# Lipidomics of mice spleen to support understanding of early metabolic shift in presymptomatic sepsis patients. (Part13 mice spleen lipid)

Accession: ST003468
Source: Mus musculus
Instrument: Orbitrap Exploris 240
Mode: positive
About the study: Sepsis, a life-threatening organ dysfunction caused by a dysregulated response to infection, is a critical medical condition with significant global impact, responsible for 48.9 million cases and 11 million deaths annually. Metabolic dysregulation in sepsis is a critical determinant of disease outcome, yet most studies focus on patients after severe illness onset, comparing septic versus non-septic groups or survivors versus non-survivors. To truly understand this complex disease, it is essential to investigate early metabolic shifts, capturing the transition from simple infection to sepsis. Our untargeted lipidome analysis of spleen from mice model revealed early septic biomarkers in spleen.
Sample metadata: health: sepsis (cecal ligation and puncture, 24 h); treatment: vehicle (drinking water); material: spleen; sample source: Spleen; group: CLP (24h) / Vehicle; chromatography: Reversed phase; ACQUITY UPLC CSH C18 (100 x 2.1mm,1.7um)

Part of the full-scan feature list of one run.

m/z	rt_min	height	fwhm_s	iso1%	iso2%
243.183	0.55	2.5e7	3	28	-
384.772	0.55	1.8e7	3	41	-
485.358	0.55	1.5e7	3	31	-
344.228	0.57	4.2e7	3	14	6
202.180	0.57	3.7e7	3	11	-
327.201	0.57	2.9e7	3	17	-
388.254	0.57	2.5e7	3	17	-
321.131	0.57	2.0e7	3	12	-
365.157	0.57	1.8e7	2	-	-
432.280	0.57	1.4e7	3	20	-
305.157	0.57	1.0e7	3	10	-
476.307	0.57	7.9e6	3	21	-
409.183	0.57	6.4e6	2	-	-
520.333	0.57	5.6e6	3	40	-
371.227	0.57	4.6e6	3	-	-
564.359	0.57	4.1e6	4	29	-
349.183	0.57	4.1e6	2	-	-
316.212	0.58	6.3e7	3	18	3
283.175	0.58	5.9e7	3	12	2
239.149	0.58	2.8e7	3	11	-
300.201	0.58	2.1e7	3	12	14
277.105	0.58	1.5e7	3	-	-
300.217	0.58	1.1e7	3	21	-
261.131	0.58	7.3e6	3	-	-
230.175	0.58	4.7e6	3	15	-
272.186	0.58	4.2e6	3	-	-
526.361	0.58	4.1e6	3	91	-
599.390	0.59	1.9e7	3	33	6
513.353	0.59	4.1e6	3	-	-
221.111	0.60	1.3e8	3	11	5
202.078	0.60	1.1e7	5	10	-
441.788	0.60	9.3e6	3	72	-
348.210	0.60	5.2e6	3	-	-
882.568	0.60	4.2e6	2	55	-
238.099	0.62	5.2e8	4	15	33
207.057	0.62	2.4e7	5	-	-
220.089	0.62	1.4e7	4	19	40
209.054	0.62	7.3e6	5	12	-
430.243	0.64	2.6e7	5	25	4
583.376	0.64	4.2e6	3	67	-
221.074	0.65	4.1e6	5	14	-
713.422	0.67	8.0e6	5	40	11
205.079	0.71	1.4e8	3	13	5
471.073	0.71	1.6e7	3	24	46
267.001	0.71	7.0e6	4	-	-
449.349	0.72	2.9e7	3	24	-
393.286	0.72	1.2e7	3	18	-
376.259	0.72	1.0e7	3	18	-
437.193	0.73	1.3e7	5	26	-
619.284	0.73	6.3e6	3	41	-
446.253	0.73	5.2e6	5	43	-
652.304	0.73	4.9e6	4	67	50
415.211	0.75	9.2e8	3	27	4
488.301	0.75	4.3e8	4	32	6
432.238	0.75	2.8e8	3	27	4
460.269	0.75	2.2e8	5	28	5
474.285	0.75	5.9e7	5	28	6
846.442	0.75	5.4e7	3	54	17
453.167	0.75	2.7e7	5	30	10
202.078	0.75	2.4e7	3	10	-
281.138	0.75	2.2e7	4	25	-
295.118	0.75	1.3e7	3	15	-
397.201	0.75	1.1e7	4	32	-
299.121	0.75	9.5e6	4	17	-
867.372	0.75	8.3e6	3	57	-
502.316	0.75	7.9e6	4	45	-
203.086	0.75	4.7e6	4	-	-
516.332	0.75	4.7e6	3	-	-
851.398	0.75	4.7e6	3	-	-
458.254	0.76	3.1e7	3	25	-
250.119	0.77	2.2e7	3	12	-
288.253	0.85	7.9e6	3	16	2
245.111	0.86	9.0e6	3	15	5
470.290	0.88	4.5e6	4	30	-
223.064	0.89	5.7e6	4	-	-
506.267	0.89	3.8e6	3	32	35
288.253	0.94	1.0e7	3	18	2
568.340	1.00	9.2e6	5	33	7
746.526	1.04	4.2e6	4	39	11
526.293	1.04	3.8e6	3	31	-
544.340	1.05	3.3e7	4	30	6
702.500	1.05	5.9e6	3	36	9
297.082	1.07	6.9e7	4	-	-
223.064	1.07	4.7e7	4	-	-
389.112	1.07	3.6e7	4	33	18
299.062	1.07	2.9e7	4	22	12
520.340	1.07	2.7e7	4	30	5
371.101	1.07	2.1e7	4	31	16
298.082	1.07	1.5e7	3	-	-
434.170	1.07	9.5e6	4	33	23
299.078	1.07	9.1e6	4	16	3
225.043	1.07	8.4e6	3	-	-
281.051	1.07	8.3e6	4	-	-
658.474	1.07	7.5e6	4	39	8
427.068	1.07	6.6e6	5	37	29
224.062	1.07	5.6e6	4	11	5
225.061	1.07	4.9e6	4	-	-
355.070	1.07	4.2e6	3	35	17
202.078	1.07	3.9e6	4	12	-
411.094	1.08	8.3e6	5	34	18
614.448	1.09	7.4e6	4	35	7
502.293	1.09	5.3e6	4	29	4
570.421	1.10	7.2e6	3	32	6
526.395	1.13	5.3e6	3	29	5
530.288	1.14	4.1e6	3	28	6
400.415	1.17	7.0e6	4	25	4
356.389	1.22	5.5e7	4	24	3
282.279	1.24	3.9e6	3	21	2
284.331	1.29	3.9e6	4	19	2
330.337	1.30	5.5e6	4	24	2
400.342	1.32	1.2e7	5	24	3
496.340	1.34	6.3e7	4	27	5
317.248	1.37	6.0e6	3	22	2
529.399	1.41	1.9e7	5	32	5
463.131	1.42	2.7e8	4	43	25
371.101	1.42	1.4e8	4	30	20
297.082	1.42	1.3e8	4	-	-
223.064	1.42	1.1e8	4	-	-
445.120	1.42	9.9e7	4	40	26
508.188	1.42	6.6e7	5	40	25
480.157	1.42	5.7e7	4	40	25
299.062	1.42	5.1e7	4	-	-
298.082	1.42	2.8e7	4	-	-
299.078	1.42	1.9e7	3	11	4
355.070	1.42	1.8e7	5	28	21
485.112	1.42	1.7e7	5	42	26
281.051	1.42	1.5e7	4	16	10
224.062	1.42	1.3e7	4	9	4
225.043	1.42	1.3e7	4	-	-
300.061	1.42	1.1e7	4	-	-
225.060	1.42	9.5e6	4	-	-
522.355	1.42	8.9e6	5	30	-
522.204	1.42	8.1e6	5	47	28
467.125	1.42	7.0e6	4	26	-
301.058	1.42	6.9e6	4	19	-
429.089	1.42	5.6e6	4	41	31
227.022	1.42	4.2e6	3	-	-
501.086	1.43	1.4e7	5	42	38
202.078	1.43	1.0e7	5	14	-
604.363	1.44	1.2e7	4	40	11
531.274	1.44	6.6e6	4	36	-
358.368	1.83	1.5e7	4	25	3
524.371	1.92	2.7e7	5	28	5
575.105	1.99	1.6e7	6	53	36
298.347	1.99	6.5e6	5	24	-
559.131	2.00	1.4e7	5	-	-
299.062	2.00	8.5e6	5	-	-
225.043	2.00	7.8e6	5	-	-
281.052	2.00	5.6e6	5	21	-
568.192	2.00	3.8e6	6	-	-
554.176	2.02	7.2e8	5	52	34
371.101	2.02	6.6e8	5	30	18
537.149	2.02	1.7e8	5	49	35
582.207	2.02	8.2e7	6	47	33
519.139	2.02	6.5e7	5	45	30
355.070	2.02	5.4e7	5	28	17
202.078	2.02	3.4e7	3	10	-
223.064	2.02	3.2e7	5	-	-
596.223	2.02	1.4e7	6	52	38
445.120	2.02	1.2e7	5	36	20
297.082	2.02	1.0e7	5	21	-
560.132	2.02	8.8e6	5	57	23
375.094	2.02	8.6e6	5	16	-
482.324	2.02	8.1e6	5	30	-
203.086	2.02	7.7e6	4	-	-
315.093	2.02	7.6e6	5	24	19
224.063	2.02	5.9e6	3	-	-
284.331	2.06	1.1e7	4	21	-
686.574	2.17	1.4e7	6	43	9
353.266	2.17	1.1e7	3	21	2
745.514	2.17	9.6e6	4	44	11
515.396	2.17	5.9e6	3	62	-
415.237	2.17	5.0e6	6	21	3
691.530	2.18	1.1e7	7	39	10
371.101	2.23	4.9e7	5	31	18
228.196	2.23	8.0e6	4	15	-
355.070	2.23	7.5e6	5	29	20
431.384	2.23	6.9e6	3	28	4
408.308	2.23	5.9e6	3	24	5
440.410	2.24	9.0e7	4	30	5
459.416	2.24	5.7e6	4	30	6
429.089	2.42	3.8e6	4	38	23
431.384	2.43	3.8e6	4	27	5
459.416	2.44	4.3e6	4	29	5
203.086	2.91	8.2e6	3	-	-
684.257	2.91	6.0e6	5	-	-
685.258	2.91	4.3e6	5	-	-
371.101	2.92	1.5e8	5	30	17
656.226	2.92	8.2e7	5	63	43
202.078	2.92	4.5e7	5	9	-
593.158	2.92	4.3e7	5	57	36
355.070	2.92	3.2e7	5	27	12
649.124	2.92	1.6e7	6	53	45
224.062	2.92	1.3e7	5	16	-
642.209	2.92	4.4e6	6	-	-
628.195	2.93	1.6e9	5	59	42
223.064	2.93	1.1e8	5	-	-
611.168	2.93	7.9e7	5	56	40
445.120	2.93	4.7e7	5	40	26
670.242	2.93	1.4e7	7	64	48
